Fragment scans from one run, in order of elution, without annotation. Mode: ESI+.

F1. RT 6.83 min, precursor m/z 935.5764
137.0387:68 162.1091:63 164.1190:80 215.0599:48 244.8898:58 251.0751:43 269.0177:50 276.1488:75 325.2443:55 355.2144:65 384.2499:45 390.3090:50 425.3421:43 465.3174:65 477.3738:45 549.3270:45 559.2673:43 684.2720:75 743.2464:48 779.9374:63 780.0812:58 789.4878:48 800.2744:45 917.5770:50 917.6422:95 931.6185:58 932.9227:73 935.5753:999

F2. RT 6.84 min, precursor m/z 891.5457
120.0583:23 128.1057:20 132.9532:27 205.1618:28 209.1404:26 211.1281:21 221.0592:22 229.1822:19 277.0474:24 317.1490:26 453.3431:34 465.2394:20 481.2845:34 482.2441:23 495.2572:27 503.1901:20 517.3791:31 596.3563:36 613.4029:27 622.0345:22 662.8751:32 767.4265:22 852.4601:21 852.5485:35 874.5817:25 889.5374:48 889.5991:34 891.5467:999

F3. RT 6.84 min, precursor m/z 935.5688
101.0606:86 118.9539:52 215.1248:60 239.0293:57 245.0708:50 247.1431:50 250.0951:60 325.1006:99 340.1060:73 392.3049:63 426.3924:68 443.2796:78 457.3000:63 459.1940:50 466.3083:68 493.3149:76 509.2249:50 563.3970:52 586.3779:57 586.5146:52 625.9457:50 634.4310:63 837.3895:57 855.5739:50 891.0343:60 917.5957:60 931.6463:60 935.5721:999

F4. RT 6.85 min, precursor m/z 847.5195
87.0391:21 89.0613:21 118.9568:18 133.0677:34 161.0971:19 187.1015:18 193.0725:21 236.9218:19 252.1351:25 253.0723:25 279.1721:26 309.1825:20 339.1869:18 342.1840:27 458.3517:21 478.3767:19 479.2516:28 503.3763:31 504.3044:26 505.0674:19 592.4294:21 807.4525:24 829.5306:21 831.5721:19 843.5818:54 844.6729:19 844.7559:19 847.5199:999

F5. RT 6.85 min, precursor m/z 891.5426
129.0542:34 175.1356:21 209.1877:21 264.1737:23 269.2296:23 270.3122:29 328.2166:25 380.2586:35 409.2206:23 468.0476:23 484.2455:35 513.2863:20 520.3249:28 526.3517:20 529.1797:21 544.0815:40 569.2511:24 575.3034:25 618.4637:21 621.9932:36 630.5959:25 656.1527:22 815.8613:20 874.5654:21 888.5391:19 889.5813:21 890.0125:21 891.5441:999

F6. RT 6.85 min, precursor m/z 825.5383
89.0587:45 131.0571:28 132.0854:36 133.1075:25 147.0763:22 161.0892:20 164.1584:23 219.1307:23 232.0945:21 299.0539:20 319.2732:20 351.3406:46 377.1877:20 395.3155:22 396.2977:22 400.2508:42 405.0178:23 435.3341:34 442.1622:22 454.2848:23 565.7030:24 573.0145:21 649.0010:32 690.3896:21 696.8972:30 745.4455:29 748.9532:22 825.5366:999

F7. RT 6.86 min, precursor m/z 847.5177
131.0855:19 135.0780:19 182.1557:25 183.1174:23 225.0404:27 236.1205:19 251.0181:20 381.9912:21 431.2072:21 437.0504:20 462.2041:19 473.2994:19 491.3029:19 510.2699:23 602.3465:30 606.4054:21 631.4958:19 749.5222:21 830.5665:25 830.9449:29 831.0364:19 831.5678:19 839.9532:19 843.5557:23 844.5459:28 844.6073:27 845.4911:22 847.5173:999

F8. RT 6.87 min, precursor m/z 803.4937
107.0477:27 121.1003:16 128.0612:20 149.1329:22 184.0713:17 217.1582:15 287.1480:19 301.1017:19 301.2138:14 337.2756:16 397.2478:13 412.2785:19 457.3125:14 471.2846:19 486.2320:23 503.3488:15 507.2813:17 511.2535:16 539.3917:19 591.4358:18 725.1215:28 737.9775:28 755.0789:22 757.2247:14 785.5424:28 799.5417:22 801.5067:48 803.4916:999

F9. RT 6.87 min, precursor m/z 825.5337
105.0685:34 119.0927:35 133.0982:22 151.0718:25 162.0896:23 171.0567:25 200.0873:27 250.1549:35 257.1822:27 282.9751:21 305.1651:21 307.1708:26 308.1124:26 317.1758:24 319.2254:24 323.2474:29 357.2180:31 385.1801:28 412.2934:25 471.3292:22 542.1136:38 603.4596:22 615.4316:23 637.4054:27 684.9884:29 747.0471:36 823.5079:23 825.5388:999

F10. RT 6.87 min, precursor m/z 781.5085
86.0953:24 89.0568:45 177.1093:24 203.0116:23 207.0386:38 208.0055:24 209.1169:34 243.1181:23 250.1627:27 262.1034:25 267.2574:28 283.1819:24 358.0003:32 367.3135:26 416.2979:27 416.6774:24 425.1601:25 435.3196:32 456.4173:33 479.3600:25 491.8292:27 531.1172:23 551.8763:29 556.9565:25 633.4106:24 641.3316:28 779.5192:28 781.5084:999

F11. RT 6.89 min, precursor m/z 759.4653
89.0600:17 107.0478:13 117.0949:17 123.1226:15 131.0737:13 133.9695:13 139.0798:18 151.0074:14 222.1421:15 227.1388:14 238.1777:15 245.1420:22 263.1425:13 303.1378:24 349.2446:16 416.3297:17 443.2723:21 443.3040:16 616.0709:13 616.4440:14 636.9760:26 660.2485:13 712.4201:14 741.5046:13 742.4949:15 757.3525:16 757.4152:15 759.4676:999

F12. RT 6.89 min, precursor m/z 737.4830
133.0864:35 147.0800:25 149.1322:22 171.0518:16 172.0749:23 175.0997:27 177.1195:21 184.0758:36 185.0613:16 221.1399:17 237.1609:17 281.0331:29 324.0351:26 340.2750:20 350.2534:20 375.2087:18 411.3008:17 419.2285:36 455.3014:21 470.1574:29 606.4417:25 634.3765:19 648.3979:20 718.4594:21 735.4027:18 735.4470:19 735.5095:28 737.4807:999

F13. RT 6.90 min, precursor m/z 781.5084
95.0843:30 115.0751:28 131.0807:38 143.1050:30 177.1114:47 181.1004:31 182.9898:32 213.0421:36 263.1052:34 269.2289:34 277.0530:62 280.1711:32 295.1886:44 307.0329:28 322.2166:38 339.3062:36 435.2488:35 449.2041:30 456.4663:94 471.0513:32 497.2789:32 646.4596:32 662.3458:36 693.9813:46 719.3874:35 719.5626:34 777.5677:35 781.5031:999

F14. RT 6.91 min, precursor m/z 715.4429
89.0491:13 127.0360:13 131.0732:21 133.0863:20 163.0786:18 171.1051:17 177.1134:15 243.1224:13 285.1563:18 285.1964:15 288.1498:15 293.1385:15 301.1511:13 335.2401:15 373.3040:20 386.1330:17 411.2520:15 451.2553:18 461.2975:16 555.8817:16 641.4952:14 674.1066:17 695.4517:14 696.4988:17 697.4910:41 698.5015:38 712.9240:23 715.4399:999

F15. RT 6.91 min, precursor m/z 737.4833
101.0601:22 133.0884:43 134.0997:19 135.0829:21 149.0991:28 199.0964:18 219.0704:21 246.1082:18 268.2073:19 287.1457:27 297.1245:26 337.0649:20 349.1060:18 437.2270:24 451.2296:21 479.3773:18 501.3463:18 525.2466:18 557.1960:24 562.3928:20 643.9864:23 663.5807:20 706.7522:29 707.3810:20 733.4949:20 735.3591:21 735.4592:44 737.4819:999

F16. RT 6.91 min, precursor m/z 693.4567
131.0709:25 133.0575:14 133.1024:13 135.0799:15 184.0720:27 187.1365:16 221.1394:13 235.2021:17 243.1182:26 251.1329:15 261.1299:16 295.2201:13 339.0540:13 345.1949:25 346.9492:13 384.9397:15 396.2957:15 481.3745:13 491.2843:13 509.2573:13 514.3723:17 545.3525:17 559.2765:16 599.1390:14 625.2278:13 649.4748:15 691.4882:18 693.4551:999

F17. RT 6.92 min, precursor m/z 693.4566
80.9489:13 89.0613:31 114.0274:29 119.0846:16 125.0947:15 133.1024:20 177.1109:18 187.1112:22 225.1267:16 227.1873:21 243.0498:13 259.1725:15 270.3149:15 295.0068:19 300.2473:13 323.2305:13 359.2571:13 367.2661:31 411.2877:16 413.2941:18 495.1261:13 595.7375:13 631.4063:13 651.3622:15 690.5101:16 691.3779:20 691.4462:29 693.4572:999

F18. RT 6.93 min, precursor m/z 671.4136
89.0615:9 133.0865:30 134.0887:9 145.0045:8 175.0935:18 177.1077:21 178.1076:9 184.0729:10 245.1216:9 245.1494:12 248.1683:12 261.1819:12 354.1989:10 397.3132:12 443.7752:9 511.3833:9 534.3370:8 576.1157:12 622.0123:9 635.4555:13 653.4552:14 654.4528:13 667.4479:10 668.4363:18 668.4670:25 669.3644:20 669.4351:24 671.4122:999

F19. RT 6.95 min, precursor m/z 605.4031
89.0501:17 125.1342:11 133.0716:11 133.0990:10 145.0979:12 155.0626:15 176.0954:15 184.0716:12 221.1364:24 225.1189:16 243.1185:10 267.0110:10 341.1371:11 349.2575:12 367.2646:13 397.3365:15 429.2888:11 442.3324:10 455.3637:11 485.3431:11 515.3763:10 537.2704:13 561.3502:17 569.3353:12 572.1761:13 602.3937:12 603.2906:15 605.4012:999

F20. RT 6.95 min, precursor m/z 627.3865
125.0020:23 133.0550:19 133.0850:17 162.0975:13 184.0759:23 187.9550:16 188.1153:16 212.9157:13 217.1315:13 221.1400:15 240.1783:14 246.1899:15 333.9541:20 342.1178:15 372.9671:15 415.3230:25 453.3508:20 558.0042:15 607.4219:13 609.4246:42 623.9902:23 624.0341:104 624.4026:28 624.4982:13 625.0349:34 625.3937:22 625.4557:19 627.3882:999

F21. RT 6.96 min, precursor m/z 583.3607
89.0591:9 109.0625:9 117.0899:12 142.0708:9 144.0387:9 186.9971:12 188.1173:11 257.1853:9 262.1069:8 271.1299:14 284.3317:12 287.2388:9 323.1849:9 359.0229:9 367.2605:8 394.3229:15 409.3511:14 411.3044:8 442.8928:8 454.2354:10 523.3788:10 564.2160:10 565.4244:14 566.3964:9 579.5306:9 580.7229:9 581.3520:27 583.3636:999

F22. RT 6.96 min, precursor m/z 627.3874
87.0448:22 105.0687:20 135.0797:20 149.0950:16 171.1268:21 250.9134:16 265.9596:16 311.9514:25 337.9308:19 338.2325:16 354.3055:16 380.0960:18 396.9725:19 402.3241:16 417.9880:16 422.2401:17 542.0121:20 590.4101:16 609.4304:25 617.8358:18 622.0402:16 623.0257:25 623.4614:30 624.0391:68 624.4365:16 625.0470:26 625.2853:36 627.3871:999

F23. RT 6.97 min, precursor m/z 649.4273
105.0812:25 131.0891:27 147.0576:25 152.0608:39 184.0757:99 185.1376:35 221.1388:29 223.1280:31 229.1617:34 258.1364:30 313.2149:24 322.1541:35 360.7574:34 377.2970:25 387.8319:24 408.3002:24 411.2856:25 429.2076:27 467.3463:26 481.1878:27 483.3658:26 531.2723:25 620.7231:26 629.2170:25 646.4393:47 646.9712:34 647.4297:73 649.4270:999

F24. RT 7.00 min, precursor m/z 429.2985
89.0615:14 105.0744:24 107.0500:16 109.0958:13 119.0823:15 123.1109:18 133.1066:26 135.1194:16 156.1062:15 168.0948:13 185.0947:14 217.1131:15 231.1824:12 264.1731:12 273.2220:19 297.2309:31 299.1039:12 340.2881:14 341.2115:12 349.2498:12 367.2668:45 381.3101:34 387.0514:15 397.3380:15 412.3810:20 427.3228:206 427.3636:26 429.2973:999

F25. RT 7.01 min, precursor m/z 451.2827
94.0723:18 107.0431:15 119.0501:15 127.0233:15 131.0494:13 142.9336:18 183.1356:15 187.1119:20 191.1810:17 212.1513:14 217.0683:14 226.1618:19 231.2088:18 257.9247:18 283.1063:18 312.2445:24 317.1800:15 333.2061:16 353.1314:14 387.2580:24 389.2997:15 433.3122:31 443.1691:14 449.2053:14 449.2315:21 449.3044:413 449.3548:56 451.2808:999

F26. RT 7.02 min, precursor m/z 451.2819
89.0666:32 133.0872:27 135.0826:57 147.1186:19 171.0783:19 177.0953:29 185.0991:19 200.1111:21 229.2065:27 245.2236:23 251.2253:21 275.2384:23 314.9635:37 321.1831:21 327.2657:32 346.2935:20 389.3413:19 393.3177:19 403.3242:25 408.2848:25 417.2063:21 449.3005:629 449.3611:33 451.2828:999

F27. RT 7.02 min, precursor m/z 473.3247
89.0577:27 130.0229:27 133.0687:24 134.1045:34 137.1307:28 150.0850:33 185.1314:29 251.0619:26 252.0420:35 261.2201:28 263.1416:26 265.1982:30 321.1418:30 331.2150:26 363.1665:42 364.1845:28 379.3504:29 386.7151:27 409.3489:26 411.3270:38 427.3202:38 437.3499:33 438.3453:26 453.3326:44 455.3231:35 459.3567:26 471.3429:80 473.3214:999

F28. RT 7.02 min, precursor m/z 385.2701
105.0518:68 105.0651:71 115.9572:125 133.0996:159 135.0788:78 137.1164:58 163.1401:61 164.9870:98 178.0790:102 191.1791:75 203.0603:61 204.1479:71 242.8538:108 261.2018:105 279.2295:61 301.2184:54 323.2324:61 333.3270:58 334.1731:85 365.3176:78 383.2858:186 383.3615:88 385.2707:999

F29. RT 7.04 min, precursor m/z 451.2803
133.0884:18 141.0362:38 151.1441:24 177.1101:38 188.1167:23 188.8499:24 193.1103:23 227.1104:22 237.2573:22 239.1447:18 314.2222:27 341.1427:23 371.2961:23 389.3216:23 415.3045:59 423.2831:21 433.3412:48 445.2478:30 449.2982:528 449.4300:23 451.2825:999

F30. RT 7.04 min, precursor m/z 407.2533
137.9451:52 147.1076:58 169.0818:83 173.0969:74 174.9906:52 217.1215:141 220.9857:68 231.1759:68 238.1674:58 245.2291:55 277.1252:108 295.1941:58 308.8229:55 320.2285:58 367.7674:117 388.3034:58 389.1888:58 389.2393:98 389.2916:52 389.3240:71 405.3140:123 407.2566:999

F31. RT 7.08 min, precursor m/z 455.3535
109.0976:40 119.0921:31 133.1027:36 135.1224:62 149.0923:34 173.1262:42 175.1505:51 189.1685:34 195.1139:40 213.1271:31 224.1493:32 227.0286:51 323.2348:35 323.2667:34 376.3062:32 393.3065:32 393.3370:38 400.2589:35 402.2155:36 412.9674:43 419.3259:63 421.3448:142 437.3346:71 438.3500:34 439.3559:233 439.4202:43 453.3267:99 455.3549:999

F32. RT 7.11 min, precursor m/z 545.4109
245.0452:552 247.1684:578 283.2542:631 295.6859:684 351.1232:631 401.1654:789 415.2774:552 417.2142:447 424.2926:473 435.0122:605 437.2717:552 477.3524:894 482.9930:552 493.2521:473 495.2547:657 506.3406:815 507.3172:447 509.3473:500 536.3042:526 542.3969:473 543.3930:999

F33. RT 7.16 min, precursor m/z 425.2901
109.0994:73 135.1068:51 137.1237:118 173.1473:67 184.0864:60 217.1941:83 229.1506:60 231.1741:76 251.1904:70 263.2373:83 265.0793:67 301.2653:60 365.1962:54 387.2943:51 423.3032:60 423.3404:115 425.2868:999

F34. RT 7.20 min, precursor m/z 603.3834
80.9473:51 117.0874:70 133.0607:58 161.1342:61 217.1117:44 270.9609:65 302.1700:73 307.1501:56 318.2921:58 323.1787:46 337.2043:73 347.2393:51 349.2274:49 371.3288:49 382.0891:80 447.7698:51 484.3824:58 489.3075:78 505.1537:73 539.3789:58 543.3642:65 555.0293:46 564.2184:51 581.4381:61 582.4514:51 586.3959:68 599.8833:80 603.3885:999

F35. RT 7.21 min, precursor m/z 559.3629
203.1425:87 204.1480:84 212.1318:99 228.1583:56 237.0500:102 247.1726:65 269.0030:59 286.1642:68 287.0962:56 303.0675:68 313.2472:62 340.9178:65 377.2101:59 383.1971:78 391.2894:56 417.3310:56 477.3098:74 479.3368:56 482.2310:84 497.3367:59 499.3553:74 516.3243:78 524.1500:78 527.1578:59 555.8495:90 557.3638:68 557.8317:93 559.3621:999

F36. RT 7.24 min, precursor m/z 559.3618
124.0732:62 144.0763:71 239.8327:65 312.1816:102 319.7098:96 325.1414:93 351.1998:49 354.2292:71 397.2467:74 435.1939:80 448.9887:56 449.2621:121 454.3516:74 457.0534:68 461.3150:56 495.3860:59 522.3834:49 523.3434:56 545.1155:87 556.8290:77 557.1906:114 557.3426:49 559.3585:999

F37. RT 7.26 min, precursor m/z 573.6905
89.0657:149 109.1014:168 113.0573:105 134.0906:149 179.1195:101 205.1379:73 212.0934:76 232.1419:92 243.1492:86 322.2445:89 330.0726:117 330.8199:67 362.1150:67 387.2657:67 421.3123:82 452.3106:76 490.0156:82 524.6811:70 529.3376:73 531.1479:89 533.3898:73 544.2323:82 557.0562:117 567.2801:101 570.3596:143 571.0112:73 571.3731:105 573.6873:999

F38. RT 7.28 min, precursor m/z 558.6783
80.9462:54 89.0613:119 117.0908:56 121.0983:63 133.0858:66 135.0799:58 139.0377:71 144.0744:127 168.1071:56 175.1328:63 181.0796:71 188.1077:51 199.1234:95 205.0886:58 210.1113:88 247.1688:56 276.1417:71 279.1681:56 289.1716:73 403.2528:63 409.0094:54 486.3459:66 496.3464:54 551.4890:83 551.6780:61 551.9874:56 556.3400:54 558.6783:999

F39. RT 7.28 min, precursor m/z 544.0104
104.1081:67 184.0779:81 199.0051:51 203.1465:67 221.1308:48 250.9993:43 256.1107:89 279.8238:64 357.2709:64 366.7654:56 371.2268:54 380.8485:51 409.2884:43 413.2674:54 423.3484:59 467.2849:64 469.3574:46 485.3161:43 507.4179:48 508.4221:59 540.3354:72 540.8572:56 541.0097:54 541.2984:43 542.3356:51 544.0071:999

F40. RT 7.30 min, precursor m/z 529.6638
111.1030:60 131.0530:48 144.0764:104 183.1376:50 215.1787:38 221.1120:64 229.1618:42 245.0308:60 269.1480:54 273.1355:46 291.2305:44 309.1688:66 319.2226:78 323.8483:40 423.7538:54 440.9323:42 469.3812:48 474.3105:46 474.3725:40 486.0752:40 487.3733:46 493.3248:40 497.3097:40 511.8685:52 519.1783:52 526.3165:80 527.3320:82 529.6672:999

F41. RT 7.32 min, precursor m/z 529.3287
133.0877:96 144.0774:50 153.0545:41 155.0939:66 161.1194:55 178.1132:46 188.1040:121 210.1160:59 232.1372:69 235.1334:71 254.1456:64 261.1887:66 269.1166:57 275.1048:48 313.1284:64 344.2597:48 366.2595:69 367.1785:43 486.3512:46 493.3539:55 515.3566:59 526.3342:43 526.3868:48 527.3217:114 527.3643:91 527.5162:53 527.6561:233 529.3318:999

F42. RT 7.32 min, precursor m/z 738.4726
133.0857:107 168.0404:80 175.1156:74 177.1190:162 191.1255:49 239.1004:55 252.9004:49 280.8429:49 377.2184:66 441.3315:52 452.3269:52 466.7468:71 539.3345:110 555.3715:60 567.2901:49 590.3961:71 604.3994:52 645.4777:49 662.5158:63 701.2940:80 701.4201:63 735.5111:206 735.9948:88 736.0565:69 736.3129:52 736.5151:181 736.9694:55 738.4776:999

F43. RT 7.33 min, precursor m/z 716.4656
89.0588:164 133.0832:151 134.0870:81 135.1001:87 139.0332:81 144.0720:110 199.1220:84 204.1241:74 217.0785:84 225.2412:113 242.1047:71 244.9079:77 249.0465:68 277.1648:93 283.0325:93 283.2614:87 313.3195:68 337.0648:68 431.2451:71 485.3612:74 511.2888:106 571.8456:100 677.0615:81 679.5210:132 713.4328:100 713.9824:139 714.4764:232 716.4596:999

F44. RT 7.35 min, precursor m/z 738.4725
89.0608:74 174.9215:34 177.1066:44 183.1434:55 231.0625:48 232.1183:49 238.1978:61 242.2470:40 259.1552:38 279.0721:42 342.7667:51 377.2179:61 388.2896:49 410.8238:68 455.1906:36 465.3145:46 483.2763:65 503.0692:34 644.2890:44 676.5868:49 677.0673:44 710.2230:40 727.9907:40 728.4901:51 735.4684:49 735.5364:169 736.5257:124 738.4730:999

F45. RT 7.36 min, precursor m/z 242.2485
84.0805:57 97.1017:45 109.1038:49 200.9766:59 209.0337:57 224.2473:45 242.2496:999

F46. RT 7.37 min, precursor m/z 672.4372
89.0600:37 97.0958:41 109.0653:34 111.0722:49 133.0865:100 143.0697:41 177.1143:63 221.1378:32 225.0132:36 225.1061:36 237.0768:32 243.1480:73 273.1378:37 297.1562:39 344.2509:44 357.3407:88 391.2465:36 419.2408:44 445.0228:32 449.2767:54 559.3673:46 560.8502:42 606.0645:53 650.8237:37 652.1257:32 653.5092:37 670.4651:32 672.4310:999

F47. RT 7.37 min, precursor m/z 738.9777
89.0575:135 131.0854:129 199.1021:253 219.2086:129 222.1498:141 247.1244:129 407.3168:141 433.2769:129 434.1917:147 459.3365:129 489.3460:182 498.3253:159 500.8316:153 523.3767:170 547.3279:123 574.4277:217 610.0009:165 622.0298:123 673.4119:194 681.5194:123 702.3133:123 719.5232:141 735.5151:423 736.4578:288 736.5055:376 736.9988:194 737.2506:147 738.9784:999

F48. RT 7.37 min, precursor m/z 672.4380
89.0583:56 133.0865:116 141.1615:30 155.0975:39 156.1037:39 165.1592:26 169.1966:31 177.0858:25 177.1125:96 199.1501:41 243.1505:25 251.2070:34 273.1011:31 313.2954:26 358.3353:35 421.8297:33 481.4313:38 483.1982:38 490.9486:31 507.2552:26 548.3539:25 661.9297:37 669.1875:40 669.4407:50 669.9585:190 670.1316:37 670.4578:94 672.4337:999

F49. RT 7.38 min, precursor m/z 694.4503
111.1195:50 133.0867:51 144.0714:37 175.0931:33 177.1124:77 184.0725:136 221.1438:35 243.1129:37 245.1534:38 367.2192:28 409.8181:30 507.3828:51 508.2726:26 523.2968:28 533.3807:28 563.3709:31 612.9468:41 639.0640:28 640.2272:40 658.2290:25 662.3809:26 683.5967:25 684.9343:38 691.4930:142 691.9168:30 691.9741:113 692.4786:102 694.4471:999

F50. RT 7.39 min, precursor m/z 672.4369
89.0596:94 124.0798:34 133.0867:31 155.1018:20 175.1034:18 177.1156:23 210.1158:20 221.1408:58 232.1321:27 247.9020:18 296.1800:25 311.2974:20 401.2542:19 405.2928:25 441.3196:21 468.1904:19 479.2230:20 524.1592:28 526.3563:23 638.8922:25 644.3669:19 647.3661:19 655.3950:27 661.9736:20 669.3895:22 669.9509:22 670.4493:124 672.4346:999

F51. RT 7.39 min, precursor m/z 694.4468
89.0610:25 91.0754:31 115.0770:27 133.0866:30 177.1614:24 184.0752:64 201.1126:27 223.1490:32 254.1390:38 287.1742:32 309.0164:25 321.1389:30 365.1987:27 386.1870:28 408.7678:35 436.9530:24 571.3439:38 615.3469:26 634.2529:26 685.4402:31 690.9330:32 691.4863:89 692.0063:50 692.0797:30 692.3434:26 692.4846:38 692.5274:28 694.4479:999
